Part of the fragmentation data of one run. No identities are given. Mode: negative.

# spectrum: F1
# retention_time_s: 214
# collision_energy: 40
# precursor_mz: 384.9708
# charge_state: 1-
202.079 | 100.0
203.087 | 100.0
201.072 | 47.9
53.940 | 3.0
197.998 | 2.8

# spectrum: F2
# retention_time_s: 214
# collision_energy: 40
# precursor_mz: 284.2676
202.079 | 100.0
203.087 | 99.6
201.072 | 43.2
284.268 | 11.3
61.989 | 8.3
119.947 | 4.5
144.092 | 3.9
203.052 | 3.7
232.995 | 3.6
62.895 | 3.4

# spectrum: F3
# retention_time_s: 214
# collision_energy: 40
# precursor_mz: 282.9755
202.079 | 100.0
203.088 | 96.6
201.071 | 37.4
59.014 | 6.9
208.055 | 4.0
198.116 | 3.3
53.010 | 3.2
202.056 | 3.1

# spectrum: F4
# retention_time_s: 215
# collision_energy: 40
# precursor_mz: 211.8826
203.087 | 100.0
202.079 | 99.6
201.071 | 42.3
126.905 | 26.8
63.963 | 3.5
202.979 | 3.0

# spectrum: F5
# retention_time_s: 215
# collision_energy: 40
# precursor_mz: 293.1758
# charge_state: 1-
202.079 | 100.0
203.088 | 92.5
201.072 | 42.0
274.881 | 4.0
293.175 | 3.4
231.087 | 3.0

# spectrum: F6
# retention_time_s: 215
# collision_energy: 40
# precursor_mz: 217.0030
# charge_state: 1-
203.087 | 100.0
202.079 | 89.8
201.072 | 39.3
59.014 | 6.9
60.018 | 6.2
202.978 | 3.8
104.049 | 3.4
185.913 | 3.3
69.010 | 3.3

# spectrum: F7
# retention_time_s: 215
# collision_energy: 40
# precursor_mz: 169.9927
87.059 | 100.0
117.995 | 93.4

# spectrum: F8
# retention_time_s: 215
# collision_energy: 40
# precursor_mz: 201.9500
59.014 | 100.0
116.929 | 44.0
61.989 | 34.2

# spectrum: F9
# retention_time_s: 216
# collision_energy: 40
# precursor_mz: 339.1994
202.079 | 100.0
203.087 | 98.2
201.072 | 37.6
339.200 | 12.8
92.928 | 7.8
183.012 | 4.5
140.012 | 3.5

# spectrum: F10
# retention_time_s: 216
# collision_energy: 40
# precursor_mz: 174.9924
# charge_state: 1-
108.991 | 100.0
52.284 | 53.5
166.341 | 51.4
61.512 | 48.3
69.894 | 47.0
112.552 | 46.8
82.695 | 45.2

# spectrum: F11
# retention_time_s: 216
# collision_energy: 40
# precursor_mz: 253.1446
203.087 | 100.0
202.079 | 89.5
201.071 | 49.5
219.083 | 4.1

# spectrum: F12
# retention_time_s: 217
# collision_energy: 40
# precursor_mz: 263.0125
202.079 | 100.0
203.087 | 94.2
201.072 | 38.5
141.017 | 4.4
59.014 | 4.4

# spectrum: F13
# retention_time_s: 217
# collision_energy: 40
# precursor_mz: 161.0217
161.022 | 100.0
116.928 | 75.3
145.027 | 34.7
66.010 | 32.4
118.016 | 22.9
125.835 | 15.3

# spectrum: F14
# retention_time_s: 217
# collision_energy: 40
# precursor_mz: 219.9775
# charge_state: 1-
202.079 | 100.0
203.087 | 100.0
201.072 | 38.6
61.988 | 13.1
113.050 | 3.4
202.978 | 3.2

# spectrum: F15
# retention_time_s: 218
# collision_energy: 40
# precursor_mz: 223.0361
59.014 | 100.0
202.079 | 83.3
203.087 | 82.3
201.072 | 38.7
141.017 | 28.4
180.032 | 8.4
202.976 | 2.7

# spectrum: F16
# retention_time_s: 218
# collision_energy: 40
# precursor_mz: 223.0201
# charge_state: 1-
203.087 | 100.0
202.079 | 90.1
201.071 | 43.3
197.981 | 3.2
59.014 | 3.1
143.071 | 3.0

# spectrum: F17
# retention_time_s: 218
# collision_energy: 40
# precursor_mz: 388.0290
203.087 | 100.0
202.079 | 97.8
201.071 | 42.7
59.014 | 8.9
141.017 | 7.1
142.020 | 5.0
186.130 | 2.8

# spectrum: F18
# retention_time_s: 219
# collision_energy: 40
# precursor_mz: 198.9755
116.973 | 100.0
113.047 | 61.7

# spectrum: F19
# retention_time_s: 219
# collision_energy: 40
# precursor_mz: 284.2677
203.087 | 100.0
202.079 | 93.8
201.071 | 49.9
284.267 | 17.0
61.988 | 9.2
119.947 | 4.7
203.031 | 3.9
173.858 | 3.4
56.068 | 3.1

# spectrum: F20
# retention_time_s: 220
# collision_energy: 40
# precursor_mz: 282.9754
203.087 | 100.0
202.079 | 89.7
201.072 | 43.7
59.014 | 7.6
118.970 | 6.3
201.025 | 3.6

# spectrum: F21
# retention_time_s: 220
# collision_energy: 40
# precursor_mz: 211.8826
203.087 | 100.0
202.079 | 86.9
201.072 | 42.7
126.905 | 31.5
150.119 | 4.0

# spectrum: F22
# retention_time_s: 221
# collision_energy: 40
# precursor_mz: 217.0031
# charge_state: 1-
202.079 | 100.0
203.087 | 95.5
201.072 | 33.3
59.014 | 13.4
114.958 | 3.7
94.975 | 3.3

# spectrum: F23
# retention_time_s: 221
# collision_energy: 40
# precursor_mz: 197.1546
178.985 | 100.0
53.779 | 25.1
109.929 | 24.1
82.632 | 21.9

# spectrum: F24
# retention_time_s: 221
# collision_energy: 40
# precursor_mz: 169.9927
159.081 | 100.0
167.179 | 87.2
50.933 | 82.2
55.906 | 79.0
121.129 | 78.1
67.086 | 76.8
90.099 | 75.1
64.882 | 74.4
102.058 | 73.3
75.081 | 73.0

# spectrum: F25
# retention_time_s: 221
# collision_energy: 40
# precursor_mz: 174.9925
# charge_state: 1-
97.719 | 100.0
124.512 | 99.9
145.742 | 98.8
104.811 | 94.0
62.676 | 91.4

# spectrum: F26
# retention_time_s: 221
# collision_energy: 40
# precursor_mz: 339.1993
203.087 | 100.0
202.079 | 96.3
201.072 | 50.7
339.200 | 15.0
92.928 | 13.3
202.056 | 7.3
183.012 | 5.8
78.900 | 4.2
314.375 | 4.1
254.908 | 3.8

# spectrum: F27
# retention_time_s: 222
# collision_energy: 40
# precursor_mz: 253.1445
203.087 | 100.0
202.079 | 88.7
201.072 | 44.3

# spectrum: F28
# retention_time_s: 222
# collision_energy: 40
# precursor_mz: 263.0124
202.079 | 100.0
203.087 | 96.1
201.072 | 42.0
59.014 | 14.2
85.904 | 3.2

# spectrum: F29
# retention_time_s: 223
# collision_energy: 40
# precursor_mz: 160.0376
61.988 | 100.0
133.028 | 34.3
116.928 | 24.8
143.708 | 14.3
67.316 | 14.1

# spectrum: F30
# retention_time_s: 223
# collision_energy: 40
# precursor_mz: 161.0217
161.022 | 100.0
116.929 | 87.4
145.027 | 42.6
66.010 | 31.6
118.016 | 27.6

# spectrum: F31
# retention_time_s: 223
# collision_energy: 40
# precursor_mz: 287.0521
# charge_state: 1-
202.079 | 100.0
203.087 | 97.4
201.071 | 46.8
111.021 | 7.1
51.064 | 3.6

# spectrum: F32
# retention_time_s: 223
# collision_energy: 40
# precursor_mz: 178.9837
87.009 | 100.0
161.046 | 53.8
178.984 | 49.1
71.014 | 36.4

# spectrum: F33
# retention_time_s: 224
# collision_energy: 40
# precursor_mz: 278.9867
203.087 | 100.0
202.079 | 93.7
201.072 | 48.3
59.014 | 24.4
141.016 | 5.8

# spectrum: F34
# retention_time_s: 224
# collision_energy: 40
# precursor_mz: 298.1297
202.079 | 100.0
203.087 | 94.4
201.072 | 41.7
298.129 | 6.3
244.966 | 3.9
254.144 | 3.8
202.979 | 3.8
295.805 | 3.3
88.031 | 3.2
56.080 | 2.8

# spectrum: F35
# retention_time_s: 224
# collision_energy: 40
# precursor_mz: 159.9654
61.988 | 100.0
133.027 | 14.6
66.010 | 5.3
105.849 | 4.7

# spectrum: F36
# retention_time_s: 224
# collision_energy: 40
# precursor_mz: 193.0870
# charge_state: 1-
193.087 | 100.0
77.441 | 21.0
76.296 | 20.2
57.578 | 18.4

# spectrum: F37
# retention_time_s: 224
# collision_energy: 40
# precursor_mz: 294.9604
202.079 | 100.0
203.087 | 97.1
201.071 | 41.1
59.014 | 22.6
141.017 | 5.3

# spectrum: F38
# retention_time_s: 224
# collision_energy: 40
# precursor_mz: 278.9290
202.079 | 100.0
203.087 | 88.5
201.072 | 41.3
59.014 | 18.8
65.922 | 2.9

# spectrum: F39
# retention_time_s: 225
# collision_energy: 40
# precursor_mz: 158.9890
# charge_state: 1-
59.014 | 100.0
116.929 | 8.9
114.920 | 5.1
61.019 | 3.4
61.988 | 3.3
148.013 | 3.1

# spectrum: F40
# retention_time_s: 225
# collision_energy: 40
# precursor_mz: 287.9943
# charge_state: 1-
203.087 | 100.0
202.079 | 94.0
201.071 | 43.3
59.014 | 27.8
202.977 | 3.6
203.975 | 3.4

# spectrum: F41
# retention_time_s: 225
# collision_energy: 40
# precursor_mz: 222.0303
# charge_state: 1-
202.079 | 100.0
203.087 | 96.6
201.072 | 45.6
179.984 | 41.0
222.032 | 21.8
178.984 | 11.8
196.803 | 3.3
59.075 | 3.1
105.010 | 3.1
98.868 | 2.9

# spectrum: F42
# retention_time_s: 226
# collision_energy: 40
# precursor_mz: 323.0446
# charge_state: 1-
203.087 | 100.0
202.079 | 89.6
201.072 | 35.7
59.014 | 7.5
141.017 | 4.0
289.138 | 2.9
50.905 | 2.9
66.043 | 2.6

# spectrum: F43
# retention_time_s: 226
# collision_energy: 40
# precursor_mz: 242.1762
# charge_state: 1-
202.079 | 100.0
203.087 | 87.8
201.071 | 41.5
61.989 | 9.8
202.979 | 3.5
84.089 | 3.3
242.175 | 3.3

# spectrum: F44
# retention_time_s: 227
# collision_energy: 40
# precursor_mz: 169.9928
92.342 | 100.0
54.396 | 96.8
64.925 | 85.1
105.427 | 81.7
53.723 | 79.2

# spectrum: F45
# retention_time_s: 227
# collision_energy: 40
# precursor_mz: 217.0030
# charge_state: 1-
202.079 | 100.0
203.087 | 99.3
201.072 | 39.7
59.014 | 5.7
58.072 | 3.9

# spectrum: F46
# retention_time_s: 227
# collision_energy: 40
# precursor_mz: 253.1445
202.079 | 100.0
203.087 | 89.0
201.071 | 37.1
219.082 | 3.1
82.907 | 2.9
66.893 | 2.9
202.058 | 2.1

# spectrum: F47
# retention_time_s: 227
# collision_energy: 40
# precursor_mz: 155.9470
155.947 | 100.0
114.273 | 46.3
78.282 | 44.1

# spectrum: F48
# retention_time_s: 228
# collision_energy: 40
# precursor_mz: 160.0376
61.988 | 100.0
133.027 | 19.8
116.929 | 17.1
160.040 | 10.3
50.916 | 8.3
70.062 | 8.2
100.926 | 7.7
90.937 | 7.3
63.091 | 7.3
142.825 | 7.2

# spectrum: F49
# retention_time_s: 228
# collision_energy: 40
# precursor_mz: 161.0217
116.928 | 100.0
161.022 | 98.9
145.027 | 43.4
66.010 | 41.9
118.016 | 35.3

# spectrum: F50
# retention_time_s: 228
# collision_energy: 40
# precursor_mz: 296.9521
203.087 | 100.0
202.079 | 97.2
201.072 | 40.7
202.978 | 5.3
59.014 | 4.7
91.913 | 3.6

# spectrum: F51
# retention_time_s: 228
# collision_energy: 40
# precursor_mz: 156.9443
59.014 | 100.0
156.943 | 2.6
134.854 | 2.2

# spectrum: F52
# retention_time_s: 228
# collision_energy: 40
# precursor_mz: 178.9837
87.009 | 100.0
161.045 | 58.4
59.014 | 38.8
178.983 | 35.0

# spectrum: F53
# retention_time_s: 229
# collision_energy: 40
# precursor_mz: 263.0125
203.087 | 100.0
202.079 | 98.5
201.071 | 51.9
59.014 | 18.0
141.017 | 4.0
60.056 | 3.6

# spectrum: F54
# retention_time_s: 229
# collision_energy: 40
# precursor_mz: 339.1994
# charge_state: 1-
203.087 | 100.0
202.079 | 94.7
201.071 | 42.2
339.201 | 14.7
183.013 | 5.2
53.897 | 3.0

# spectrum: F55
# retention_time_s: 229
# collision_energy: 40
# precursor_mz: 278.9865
202.079 | 100.0
203.087 | 99.2
201.071 | 44.4
59.014 | 14.9
60.970 | 3.8

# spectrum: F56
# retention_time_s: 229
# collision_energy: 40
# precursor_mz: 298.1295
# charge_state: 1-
202.079 | 100.0
203.087 | 93.0
201.072 | 38.7
202.054 | 3.4
202.979 | 2.9
108.914 | 2.8

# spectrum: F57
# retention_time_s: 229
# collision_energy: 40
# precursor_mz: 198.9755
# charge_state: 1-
116.973 | 100.0
64.620 | 64.7
57.545 | 58.2
195.862 | 58.2
111.568 | 57.1
53.235 | 54.4
54.387 | 48.5
100.485 | 47.7

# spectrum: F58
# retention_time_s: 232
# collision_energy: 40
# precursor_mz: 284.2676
203.087 | 100.0
202.079 | 89.7
201.071 | 37.2
284.268 | 11.3
61.988 | 5.8
202.056 | 5.7
119.946 | 3.3
202.977 | 3.3
201.049 | 3.1
259.110 | 3.1

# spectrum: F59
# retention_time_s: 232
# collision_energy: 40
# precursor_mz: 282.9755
202.079 | 100.0
203.087 | 90.0
201.072 | 34.8
202.979 | 3.1
203.035 | 2.7
61.050 | 2.6

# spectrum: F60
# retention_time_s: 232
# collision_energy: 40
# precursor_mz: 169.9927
114.539 | 100.0
79.188 | 94.6
76.778 | 93.7
58.045 | 93.6
87.250 | 92.3

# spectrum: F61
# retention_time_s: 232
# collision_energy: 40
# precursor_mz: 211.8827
203.087 | 100.0
202.079 | 94.5
201.072 | 31.9
126.905 | 17.4
202.979 | 4.5
80.018 | 2.7
202.057 | 2.3

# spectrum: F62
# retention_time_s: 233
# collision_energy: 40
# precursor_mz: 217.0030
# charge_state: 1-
203.087 | 100.0
202.079 | 84.7
201.071 | 39.6
59.014 | 9.7
60.017 | 4.0
203.052 | 3.1
202.979 | 2.7
184.870 | 2.6

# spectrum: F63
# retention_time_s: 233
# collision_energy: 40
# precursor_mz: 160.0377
61.989 | 100.0
133.027 | 68.4
160.038 | 40.6
116.929 | 36.3
66.010 | 28.5

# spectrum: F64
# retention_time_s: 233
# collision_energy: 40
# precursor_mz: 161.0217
116.929 | 100.0
129.067 | 21.1
154.446 | 21.0
154.182 | 20.9
119.682 | 20.5
128.718 | 19.2

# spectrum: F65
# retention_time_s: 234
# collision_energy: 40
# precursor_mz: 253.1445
203.087 | 100.0
202.079 | 95.6
201.072 | 36.6
219.082 | 3.6
202.979 | 3.5
51.017 | 2.3

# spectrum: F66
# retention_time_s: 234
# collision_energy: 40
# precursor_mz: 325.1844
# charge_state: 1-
203.087 | 100.0
202.079 | 91.4
201.072 | 43.9
325.184 | 8.9
183.013 | 4.7
203.050 | 4.6
201.030 | 2.9
233.835 | 2.5
190.068 | 2.5
153.989 | 2.4

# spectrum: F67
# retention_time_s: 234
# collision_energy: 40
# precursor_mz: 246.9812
203.087 | 100.0
202.079 | 97.7
201.071 | 41.9
59.014 | 4.0
202.976 | 3.3
203.052 | 2.9
191.779 | 2.6
69.981 | 2.5

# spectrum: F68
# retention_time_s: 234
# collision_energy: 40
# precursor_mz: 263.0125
202.079 | 100.0
203.087 | 87.9
201.072 | 41.9
59.014 | 11.7
141.017 | 3.9
123.033 | 2.5

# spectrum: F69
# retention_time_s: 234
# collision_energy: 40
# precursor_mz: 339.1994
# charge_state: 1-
203.087 | 100.0
202.079 | 95.1
201.072 | 41.8
339.199 | 11.7
183.012 | 5.8
92.928 | 3.9
81.019 | 3.1
202.244 | 2.6
53.042 | 2.3

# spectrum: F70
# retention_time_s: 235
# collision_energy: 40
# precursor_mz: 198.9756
185.549 | 100.0
53.843 | 92.0
78.422 | 84.5
76.637 | 84.1

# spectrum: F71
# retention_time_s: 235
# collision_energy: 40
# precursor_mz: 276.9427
202.079 | 100.0
203.087 | 98.7
201.072 | 37.2
176.930 | 6.4

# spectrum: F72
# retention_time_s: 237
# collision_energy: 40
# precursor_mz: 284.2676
203.087 | 100.0
202.079 | 83.4
201.072 | 37.7
284.268 | 12.8
61.988 | 4.6
249.953 | 2.8

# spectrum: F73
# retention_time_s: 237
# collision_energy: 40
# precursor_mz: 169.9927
118.645 | 100.0
60.944 | 98.3
78.124 | 98.2
163.599 | 90.5
162.791 | 88.8
103.550 | 88.6
112.210 | 87.7
125.132 | 86.4

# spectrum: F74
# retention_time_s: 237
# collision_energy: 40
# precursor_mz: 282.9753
202.079 | 100.0
203.087 | 89.5
201.071 | 37.9
59.014 | 3.7
118.970 | 3.5
228.247 | 2.9
56.937 | 2.6

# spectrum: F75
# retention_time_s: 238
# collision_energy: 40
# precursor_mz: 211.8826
203.087 | 100.0
202.079 | 94.9
201.072 | 40.9
126.905 | 18.0
130.052 | 8.8
203.052 | 3.7

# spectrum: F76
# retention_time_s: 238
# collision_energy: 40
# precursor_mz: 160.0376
133.026 | 100.0
61.988 | 84.0
116.929 | 80.8
66.010 | 69.3
60.901 | 54.4
110.007 | 52.5
120.902 | 51.4
99.058 | 49.3

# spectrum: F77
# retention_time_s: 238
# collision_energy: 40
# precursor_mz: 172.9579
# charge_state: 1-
108.990 | 100.0
156.945 | 91.0
165.001 | 68.7
136.169 | 66.0

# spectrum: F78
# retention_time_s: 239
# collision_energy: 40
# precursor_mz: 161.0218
116.929 | 100.0
161.022 | 42.2
118.016 | 37.0
97.270 | 31.7

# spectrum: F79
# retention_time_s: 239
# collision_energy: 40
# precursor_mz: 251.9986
202.079 | 100.0
203.087 | 98.3
201.071 | 36.4
167.021 | 28.5
124.016 | 6.3
166.910 | 2.7
96.036 | 2.7

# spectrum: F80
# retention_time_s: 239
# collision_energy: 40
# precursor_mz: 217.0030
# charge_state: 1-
203.087 | 100.0
202.079 | 99.7
201.072 | 47.0
59.014 | 8.4

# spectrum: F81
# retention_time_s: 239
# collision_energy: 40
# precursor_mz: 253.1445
203.087 | 100.0
202.079 | 99.9
201.071 | 39.0
168.025 | 3.5
91.115 | 3.5
202.057 | 3.4
216.875 | 2.9
85.029 | 2.8

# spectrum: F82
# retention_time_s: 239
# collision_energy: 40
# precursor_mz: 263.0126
203.087 | 100.0
202.079 | 97.0
201.071 | 43.3
59.014 | 8.8
203.052 | 3.5
52.994 | 3.0

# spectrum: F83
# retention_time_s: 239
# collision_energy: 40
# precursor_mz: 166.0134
166.014 | 100.0
123.008 | 85.1
89.987 | 33.8
94.540 | 33.8
149.318 | 32.6
71.621 | 32.3
84.246 | 31.6

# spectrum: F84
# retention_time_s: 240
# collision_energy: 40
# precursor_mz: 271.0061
203.087 | 100.0
202.079 | 99.6
201.071 | 50.7
189.003 | 9.2
124.007 | 4.1
235.086 | 3.1
242.049 | 2.9

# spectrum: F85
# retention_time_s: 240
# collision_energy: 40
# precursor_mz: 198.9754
128.191 | 100.0
162.063 | 98.7
95.014 | 81.9

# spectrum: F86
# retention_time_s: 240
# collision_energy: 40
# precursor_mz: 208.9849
124.008 | 100.0
202.079 | 65.6
203.087 | 57.4
61.988 | 44.6
201.071 | 27.4
79.957 | 11.7
121.029 | 4.0
202.977 | 2.4

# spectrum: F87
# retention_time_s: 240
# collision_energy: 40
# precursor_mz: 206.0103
124.007 | 100.0
203.087 | 92.5
202.079 | 85.0
201.072 | 44.2
79.957 | 20.9
178.021 | 3.0
59.923 | 2.9
201.035 | 2.7

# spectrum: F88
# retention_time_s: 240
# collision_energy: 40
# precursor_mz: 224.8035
202.079 | 100.0
203.087 | 94.8
201.071 | 40.3
224.804 | 15.7
126.906 | 9.0
124.008 | 8.2
202.103 | 5.8
61.989 | 3.9
85.930 | 3.9

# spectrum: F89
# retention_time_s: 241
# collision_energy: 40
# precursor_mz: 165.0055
122.000 | 100.0
53.797 | 62.5

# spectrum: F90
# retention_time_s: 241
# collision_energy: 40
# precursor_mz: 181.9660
124.008 | 100.0
79.958 | 14.0
177.204 | 5.1
100.076 | 5.1

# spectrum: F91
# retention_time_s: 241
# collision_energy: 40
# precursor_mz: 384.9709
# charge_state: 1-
203.087 | 100.0
202.079 | 99.3
201.072 | 35.5
124.008 | 11.0

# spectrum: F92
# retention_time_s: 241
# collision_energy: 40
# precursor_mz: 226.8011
202.079 | 100.0
203.087 | 95.2
201.072 | 45.6
226.802 | 14.7
126.906 | 8.8
61.989 | 4.0
202.978 | 3.7
143.042 | 3.5
110.900 | 3.1

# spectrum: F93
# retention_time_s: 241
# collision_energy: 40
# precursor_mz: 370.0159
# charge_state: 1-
203.087 | 100.0
202.079 | 92.5
124.008 | 86.4
201.071 | 51.7
206.010 | 11.1
79.958 | 7.4
202.056 | 6.6
202.977 | 4.5
241.786 | 4.2
114.123 | 3.6

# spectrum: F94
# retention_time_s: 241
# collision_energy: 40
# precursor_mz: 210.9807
126.003 | 100.0
202.079 | 77.9
203.087 | 75.8
61.988 | 57.8
201.071 | 32.5
81.953 | 15.4
124.008 | 14.2
63.993 | 7.6
154.063 | 4.2
79.958 | 3.7

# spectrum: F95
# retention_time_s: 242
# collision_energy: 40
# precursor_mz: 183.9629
124.007 | 100.0
126.003 | 24.5
89.638 | 16.5
108.738 | 15.9
51.363 | 15.6
65.297 | 15.4
60.222 | 14.9
74.167 | 14.9
64.944 | 14.7
50.233 | 14.4

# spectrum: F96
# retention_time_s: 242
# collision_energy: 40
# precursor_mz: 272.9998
124.008 | 100.0
126.003 | 91.3
203.087 | 46.1
202.079 | 43.3
201.071 | 20.2
116.929 | 13.4
79.958 | 12.9
81.953 | 10.8
273.002 | 2.1

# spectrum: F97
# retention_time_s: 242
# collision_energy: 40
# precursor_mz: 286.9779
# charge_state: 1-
124.008 | 100.0
202.079 | 68.1
203.087 | 62.7
201.072 | 32.3
79.957 | 14.1
61.886 | 2.4
203.051 | 2.4

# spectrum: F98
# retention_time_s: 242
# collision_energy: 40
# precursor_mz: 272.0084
124.008 | 100.0
125.012 | 59.3
202.079 | 56.2
203.087 | 55.6
201.072 | 25.0
79.957 | 17.3
80.957 | 2.3
202.979 | 2.2
111.036 | 2.2

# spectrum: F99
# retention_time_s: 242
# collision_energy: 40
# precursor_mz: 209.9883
202.079 | 100.0
203.087 | 96.3
125.012 | 60.5
61.988 | 47.8
201.072 | 37.4
124.008 | 16.0
79.957 | 15.3
62.986 | 6.9
84.991 | 6.9
80.957 | 4.2

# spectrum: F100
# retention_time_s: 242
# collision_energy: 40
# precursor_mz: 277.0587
124.007 | 100.0
202.079 | 82.8
203.087 | 78.6
201.071 | 43.8
88.041 | 9.7
79.958 | 8.5
137.909 | 2.6
113.141 | 2.5
61.041 | 2.3

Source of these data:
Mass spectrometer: Thermo Orbitrap Exploris 120
Run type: pooled QC
Method: QC scan range m/z 150-400
Run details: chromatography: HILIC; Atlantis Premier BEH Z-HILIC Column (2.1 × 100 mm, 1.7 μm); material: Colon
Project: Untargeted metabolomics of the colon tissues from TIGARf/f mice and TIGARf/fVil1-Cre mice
